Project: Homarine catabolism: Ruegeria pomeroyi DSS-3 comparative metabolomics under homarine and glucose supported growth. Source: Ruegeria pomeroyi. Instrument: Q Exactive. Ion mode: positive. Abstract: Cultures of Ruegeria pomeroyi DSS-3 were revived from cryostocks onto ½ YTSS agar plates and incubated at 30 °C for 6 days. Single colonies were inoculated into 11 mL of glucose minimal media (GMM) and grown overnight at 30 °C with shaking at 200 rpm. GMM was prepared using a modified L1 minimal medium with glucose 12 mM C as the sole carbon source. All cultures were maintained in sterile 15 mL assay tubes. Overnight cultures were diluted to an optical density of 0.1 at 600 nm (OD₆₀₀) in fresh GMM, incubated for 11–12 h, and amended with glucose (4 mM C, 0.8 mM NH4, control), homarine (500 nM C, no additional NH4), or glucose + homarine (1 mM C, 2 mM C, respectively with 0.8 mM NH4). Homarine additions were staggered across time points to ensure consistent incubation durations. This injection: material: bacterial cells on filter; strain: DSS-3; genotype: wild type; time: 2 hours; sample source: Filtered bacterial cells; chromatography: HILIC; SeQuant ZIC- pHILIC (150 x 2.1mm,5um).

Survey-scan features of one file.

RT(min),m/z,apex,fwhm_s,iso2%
11.42,150.0266,3.4e4,12,-
11.42,220.1010,3.0e4,7,-
11.42,211.0563,2.5e4,5,-
11.42,226.1801,2.2e4,8,-
11.43,250.9878,6.3e4,19,-
11.43,367.0938,3.9e4,7,-
11.45,272.0889,4.4e4,9,-
11.45,207.9982,4.3e4,9,-
11.45,112.0621,3.2e4,9,-
11.46,637.1568,1.0e5,10,-
11.46,255.0950,8.1e4,12,-
11.46,659.1379,5.1e4,7,-
11.46,390.9865,4.3e4,10,-
11.46,130.0863,4.1e4,11,-
11.46,91.0547,3.7e4,7,-
11.48,108.0811,5.7e4,131,-
11.49,371.0030,1.3e5,12,-
11.49,615.1746,1.3e5,7,-
11.49,242.0787,1.2e5,10,-
11.49,366.1437,1.0e5,6,-
11.49,233.9149,9.5e4,9,-
11.49,345.0838,9.1e4,15,-
11.49,343.2952,5.4e4,9,-
11.50,386.0683,1.0e5,12,-
11.50,177.0327,9.6e4,7,-
11.50,186.0164,8.4e4,8,-
11.50,477.1134,8.0e4,7,-
11.50,493.0909,5.1e4,7,-
11.52,323.1017,1.1e5,8,-
11.52,228.0689,8.3e4,10,-
11.54,145.9854,1.3e5,23,-
11.54,179.0484,9.8e4,13,-
11.54,311.0902,7.4e4,10,-
11.54,105.0451,5.7e4,17,-
11.55,141.0004,1.1e5,97,-
11.57,94.0456,9.4e4,11,-
11.57,100.1125,9.4e4,123,-
11.57,103.9560,5.5e4,12,-
11.58,107.0607,1.8e5,13,-
11.58,516.0582,1.6e5,11,-
11.60,175.0713,1.9e5,12,-
11.60,333.0605,1.7e5,20,-
11.60,84.0643,1.5e5,155,-
11.60,199.0439,1.2e5,15,-
11.60,148.1552,8.9e4,13,-
11.60,123.8934,7.9e4,11,-
11.62,148.5298,1.9e5,13,-
11.62,85.0420,1.8e5,15,-
11.62,325.9969,1.7e5,11,-
11.63,82.0658,1.7e5,14,-
11.63,227.0339,1.2e5,17,-
11.63,211.0564,8.0e4,18,-
11.65,190.9574,1.0e5,4,-
11.65,93.0219,1.0e5,156,-
11.65,79.0423,9.1e4,11,-
11.66,226.7764,1.3e5,15,-
11.66,91.0296,1.1e5,9,-
11.66,248.0197,9.6e4,22,-
11.67,304.0149,1.7e5,16,-
11.67,102.1282,1.1e5,9,-
11.67,223.0965,1.0e5,80,-
11.69,95.0245,1.4e5,279,-
11.69,138.0914,9.9e4,40,-
11.69,268.0602,7.7e4,18,-
11.69,123.9384,6.7e4,18,-
11.71,252.0830,1.4e5,21,-
11.71,277.1992,1.0e5,30,-
11.72,106.0866,1.7e5,129,-
11.72,202.0711,8.2e4,6,-
11.74,480.1137,1.7e5,21,-
11.74,147.0918,7.8e4,16,-
11.74,123.0919,5.5e4,10,-
11.75,249.1081,1.5e5,11,-
11.75,278.1234,9.3e4,7,-
11.77,317.0950,1.8e5,11,-
11.77,361.0591,1.5e5,26,-
11.77,339.0652,1.4e5,19,-
11.77,241.0794,1.1e5,7,-
11.77,141.0002,6.9e4,5,-
11.79,186.0164,9.1e4,7,-
11.79,93.0219,8.3e4,147,-
11.79,501.2136,7.4e4,9,-
11.79,455.1230,4.9e4,7,-
11.80,250.0510,1.0e5,30,-
11.80,72.0451,5.8e4,6,-
11.80,664.1161,4.1e4,9,-
11.80,355.0421,4.1e4,7,-
11.80,131.0816,3.4e4,9,-
11.82,546.1816,1.4e5,10,-
11.82,384.1149,8.8e4,11,-
11.82,540.1635,4.7e4,9,-
11.82,290.2689,3.5e4,10,-
11.82,323.1020,3.3e4,12,-
11.82,235.0804,2.5e4,15,-
11.83,141.0738,2.8e4,11,-
11.83,132.1020,2.5e4,40,-
11.85,588.2337,1.4e5,11,-
11.85,375.1391,5.5e4,12,-
11.85,395.1179,5.2e4,11,-
11.85,186.1069,3.9e4,11,-
11.85,249.0159,2.4e4,4,-
11.85,212.1435,2.3e4,39,-
11.87,392.1163,9.3e4,14,-
11.87,731.3025,8.7e4,10,-
11.87,151.0697,8.6e4,11,-
11.87,102.0456,7.0e4,12,-
11.87,524.1857,5.7e4,11,-
11.87,374.1945,4.8e4,11,-
11.87,492.3237,2.2e4,10,-
11.87,230.2478,2.2e4,15,-
11.87,96.0813,2.1e4,33,-
11.87,226.1591,2.0e4,24,-
11.88,337.1532,1.1e5,11,-
11.88,133.0591,8.3e4,10,-
11.88,355.1636,5.6e4,11,-
11.88,363.0357,5.0e4,11,-
11.88,367.9915,4.8e4,11,-
11.88,169.0802,4.2e4,11,-
11.88,220.1331,3.7e4,224,-
11.88,233.0384,3.4e4,5,-
11.88,536.1653,3.2e4,10,-
11.88,744.1291,2.8e4,8,-
11.88,204.1175,2.7e4,11,-
11.88,158.1540,2.6e4,45,-
11.88,515.0449,2.5e4,6,-
11.88,247.0924,2.4e4,8,-
11.88,285.1191,2.3e4,11,-
11.88,122.0270,2.3e4,36,-
11.88,151.1312,2.2e4,14,-
11.88,269.0743,2.2e4,9,-
11.88,180.0618,1.9e4,8,-
11.88,329.2798,1.9e4,5,-
11.90,89.0424,5.5e4,13,-
11.90,430.1957,5.1e4,7,-
11.90,69.0342,4.1e4,11,-
11.90,127.0729,3.9e4,77,-
11.90,175.1231,3.4e4,12,-
11.90,399.1275,3.3e4,10,-
11.90,135.0480,3.0e4,4,-
11.90,63.0641,2.9e4,88,-
11.90,730.2985,2.8e4,8,-
11.90,132.0769,2.3e4,19,-
11.90,179.0353,2.1e4,65,-
11.90,143.1543,2.1e4,22,-
11.90,319.1425,2.1e4,8,-
11.91,98.0605,8.0e4,11,-
11.91,118.1228,4.2e4,372,-
11.91,105.0451,4.1e4,60,-
11.91,301.1320,3.9e4,11,-
11.91,344.0140,3.3e4,11,-
11.91,184.0580,3.3e4,11,-
11.91,128.0708,2.7e4,11,-
11.91,153.0738,1.9e4,37,-
11.91,470.1439,1.6e4,6,-
11.91,118.0617,1.6e4,10,-
11.91,431.0326,1.6e4,8,-
11.93,532.1654,4.4e4,11,-
11.93,68.0502,2.3e4,13,-
11.93,105.0680,1.7e4,11,-
11.95,488.2013,6.1e4,9,-
11.95,564.1937,3.4e4,11,-
11.95,137.1155,2.4e4,178,-
11.95,97.0844,2.2e4,17,-
11.95,143.0533,2.2e4,8,-
11.95,171.1380,1.7e4,58,-
11.95,198.1279,1.7e4,30,-
11.96,586.1756,3.6e4,11,-
11.96,103.9561,2.2e4,17,-
11.96,104.0373,1.7e4,73,-
11.98,397.0855,4.5e4,6,-
11.98,251.0639,2.9e4,10,-
11.98,335.1085,2.1e4,10,-
11.98,291.1186,1.9e4,5,-
11.99,232.0193,1.3e5,10,-
11.99,170.0453,6.4e4,7,-
11.99,288.0145,4.9e4,10,-
11.99,96.0449,4.9e4,23,-
11.99,321.0927,2.9e4,8,-
11.99,303.0672,2.9e4,13,-
11.99,302.0844,2.3e4,13,-
11.99,229.0819,2.1e4,11,-
11.99,247.9932,1.9e4,9,-
12.01,262.0921,6.3e4,11,-
12.01,116.0345,5.2e4,13,-
12.01,60.0673,3.0e4,12,-
12.01,305.0289,2.6e4,15,-
12.01,387.0384,2.5e4,10,-
12.01,175.0713,2.4e4,15,-
12.01,234.0973,1.9e4,8,-
12.03,212.0221,6.1e4,15,-
12.03,93.0408,3.7e4,43,-
12.03,138.0550,2.8e4,20,-
12.03,183.0265,2.7e4,7,-
12.03,157.0608,2.4e4,12,-
12.03,178.0711,2.3e4,16,-
12.03,254.0001,1.8e4,12,-
12.05,74.0244,7.7e4,14,-
12.05,347.0438,4.3e4,14,-
12.05,106.0529,2.8e4,61,-
12.05,319.0449,2.2e4,17,-
12.05,325.0615,1.8e4,17,-
12.06,365.1055,9.2e4,51,-
12.06,333.0281,5.7e4,10,-
12.06,193.9827,4.1e4,13,-
12.06,140.0374,3.7e4,52,-
12.06,325.0493,2.6e4,16,-
12.06,289.0516,2.6e4,9,-
12.06,197.0408,1.7e4,12,-
12.08,170.0422,4.1e4,12,-
12.08,250.1778,3.1e4,67,-
12.08,238.0674,2.7e4,12,-
12.08,311.0335,2.3e4,11,-
12.08,355.0100,2.1e4,16,-
12.08,307.0956,2.0e4,12,-
12.09,199.9907,4.7e4,15,-
12.09,156.0267,2.4e4,12,-
12.09,193.0948,2.0e4,41,-
12.09,369.0257,1.9e4,11,-
12.11,560.0791,4.4e4,10,-
12.11,352.9089,2.2e4,19,-
12.13,130.0864,4.0e4,18,-
12.13,258.1084,2.8e4,10,-
12.13,219.0227,2.2e4,20,-
12.15,261.1210,8.0e4,56,-
12.15,320.0828,4.5e4,12,-
12.15,254.0447,3.2e4,17,-
12.15,356.8805,3.1e4,15,-
12.15,328.1116,3.0e4,13,-
12.15,198.0374,2.2e4,14,-
12.15,335.0637,1.9e4,14,-
12.16,198.0850,1.6e5,12,-
12.16,306.1295,6.7e4,12,-
12.16,272.9802,4.3e4,11,-
12.16,314.0747,3.9e4,9,-
12.16,250.0922,3.7e4,12,-
12.16,120.0658,2.5e4,39,-
12.16,294.9621,2.5e4,12,-
12.16,310.1131,2.3e4,12,-
12.16,342.0649,1.9e4,10,-
12.18,173.0210,6.7e4,12,-
12.18,195.0030,4.6e4,13,-
12.18,249.0458,2.3e4,11,-
12.18,93.0452,2.2e4,35,-
12.18,354.0961,2.1e4,12,-
12.18,214.0591,2.0e4,9,-
12.20,140.0819,1.7e5,4,-
12.20,112.0873,1.5e5,4,-
12.20,113.0713,1.3e5,10,-
12.20,124.0871,1.3e5,4,-
12.20,122.0715,1.3e5,4,-
12.20,117.0662,1.3e5,4,-
12.20,126.0664,1.2e5,4,-
12.20,103.0870,1.2e5,4,-
12.20,110.0716,1.2e5,4,-
12.20,115.0869,1.1e5,4,-
12.20,99.0558,1.0e5,10,-
12.20,109.0764,1.0e5,4,-
12.20,114.0665,1.0e5,4,-
12.20,125.0711,9.1e4,4,-
12.20,127.0867,8.7e4,4,-
12.20,129.1024,8.4e4,7,-
12.20,138.0663,8.3e4,4,-
12.20,131.0817,8.2e4,6,-
12.20,136.0869,8.1e4,7,-
12.20,129.0660,7.8e4,4,-
12.20,145.0972,7.5e4,5,-
12.20,100.0510,7.0e4,4,-
12.20,98.9846,6.4e4,14,-
12.20,150.1027,6.2e4,3,-
12.20,156.0769,5.8e4,3,-
12.20,113.1076,5.7e4,5,-
12.20,125.0823,5.6e4,18,-
12.20,143.0815,5.1e4,8,-
12.20,162.0087,5.0e4,46,-
12.20,99.0921,4.7e4,8,-
12.20,152.0818,4.6e4,7,-
12.20,127.0504,4.1e4,3,-
12.20,100.0874,4.0e4,4,-
12.20,151.0974,3.9e4,5,-
12.20,108.0565,3.8e4,5,-
12.20,127.0616,3.5e4,8,-
12.20,141.0659,3.5e4,4,-
12.20,125.1075,3.2e4,11,-
12.20,195.1227,3.1e4,16,-
12.20,153.0772,2.8e4,9,-
12.20,139.0867,2.5e4,6,-
12.20,85.0403,2.5e4,7,-
12.20,276.1668,2.5e4,16,-
12.20,157.0971,2.3e4,6,-
12.20,101.0350,1.8e4,12,-
12.20,148.0967,1.7e4,13,-
12.21,227.0638,8.1e4,11,-
12.21,250.9984,2.3e4,13,-
12.23,140.0107,3.2e4,13,-
12.23,86.0970,2.9e4,13,-
12.23,216.9849,2.7e4,12,-
12.23,60.0673,2.6e4,9,-
12.23,474.8933,1.9e4,50,-
12.23,150.0913,1.7e4,135,-
12.24,72.0815,1.4e5,16,-
12.24,112.0621,7.5e4,15,-
12.24,96.0561,3.4e4,20,-
12.24,120.0558,2.5e4,17,-
12.24,226.0532,1.6e4,58,-
12.26,336.0574,2.0e4,11,-
12.28,227.0813,5.3e4,11,-
12.28,98.0605,5.2e4,15,-
12.28,226.0474,4.1e4,11,-
12.28,311.0564,2.4e4,7,-
12.28,182.9969,2.2e4,10,-
12.28,265.0410,2.1e4,10,-
12.28,273.1192,2.0e4,12,-
12.29,60.0582,1.6e5,10,-
12.29,105.0427,1.2e5,47,-
12.29,243.0591,5.2e4,10,-
12.29,202.0324,2.3e4,10,-
12.29,223.0563,1.6e4,9,-
12.31,134.0812,1.9e5,12,-
12.31,189.0049,7.7e4,12,-
12.31,116.0709,6.7e4,18,-
12.31,316.1882,5.5e4,109,-
12.31,162.9977,5.3e4,10,-
12.31,154.0533,1.6e4,10,-
12.33,184.9797,1.8e4,10,-
12.34,123.0554,6.6e4,283,-
12.36,325.0428,6.2e4,13,-
12.36,138.0913,5.4e4,8,-
12.36,258.0211,2.8e4,9,-
12.36,246.1561,2.6e4,19,-
12.38,190.0571,3.5e4,10,-
12.38,347.0251,2.1e4,11,-
12.38,170.0118,1.9e4,9,-
12.38,236.0390,1.8e4,6,-
12.39,238.9764,2.7e4,11,-
12.41,216.9945,1.6e5,10,-
12.41,127.0252,8.9e4,11,-
12.41,195.0126,7.5e4,10,-
12.41,232.9684,2.7e4,12,-
12.41,172.0243,2.6e4,12,-
12.41,214.0573,2.4e4,7,-
12.41,744.2161,1.9e4,14,-
12.41,215.9882,1.7e4,6,-
12.43,267.0288,2.1e4,9,-
12.44,212.9746,5.0e4,9,-
12.44,235.0924,5.0e4,13,-
12.44,360.1498,2.4e4,21,-
12.44,60.0673,2.3e4,14,-
12.46,206.9666,3.4e4,9,-
12.46,251.0512,2.3e4,9,-
12.48,242.2227,2.2e4,47,-
12.48,232.0192,2.0e4,9,-
12.48,358.9960,1.8e4,7,-
12.49,60.0582,1.6e5,10,-
12.49,259.1288,3.0e4,10,-
12.53,88.1126,3.5e4,433,-
12.53,343.0852,2.9e4,11,-
12.53,315.0952,2.8e4,11,-
12.53,355.1166,2.1e4,12,-
12.53,315.0860,1.7e4,8,-
12.54,321.1032,1.0e5,10,-
12.54,138.0913,5.0e4,6,-
12.54,340.1355,3.3e4,9,-
12.54,339.2641,1.8e4,54,-
12.57,137.9838,5.2e4,20,-
12.57,356.8803,3.6e4,22,-
12.57,367.0939,2.9e4,84,-
12.57,252.1441,2.8e4,19,-
12.57,100.0874,2.1e4,5,-
12.57,294.8769,2.0e4,78,-
12.57,294.9723,1.9e4,104,-
12.57,360.3235,1.7e4,57,-
12.57,164.1071,1.7e4,23,-
12.57,134.0965,1.6e4,63,-
12.59,84.9118,2.6e4,34,-
12.59,185.1280,2.1e4,33,-
12.59,227.0637,1.8e4,13,-
12.67,138.0913,6.0e4,13,-
12.69,137.9838,5.0e4,8,-
12.69,434.1373,4.1e4,16,-
12.69,263.1237,2.7e4,12,-
12.69,726.3462,2.6e4,9,-
12.69,375.1388,2.3e4,10,-
12.71,371.1867,7.7e4,13,-
12.71,731.3027,7.5e4,10,-
12.71,461.1283,7.5e4,14,-
12.71,418.1595,7.0e4,13,-
12.71,417.1252,3.8e4,13,-
12.71,588.2337,3.3e4,14,-
12.71,250.0934,2.6e4,17,-
12.71,730.2972,2.5e4,9,-
12.71,392.1160,2.1e4,15,-
12.71,398.1241,1.6e4,12,-
12.72,393.1195,1.8e5,13,-
12.72,399.1280,1.1e5,14,-
12.72,483.1102,3.7e4,12,-
12.72,262.0743,2.3e4,13,-
12.72,435.1044,1.6e4,9,-
12.74,433.1030,2.7e4,14,-
12.74,477.1032,1.7e4,15,-
12.75,115.1232,4.8e4,115,-
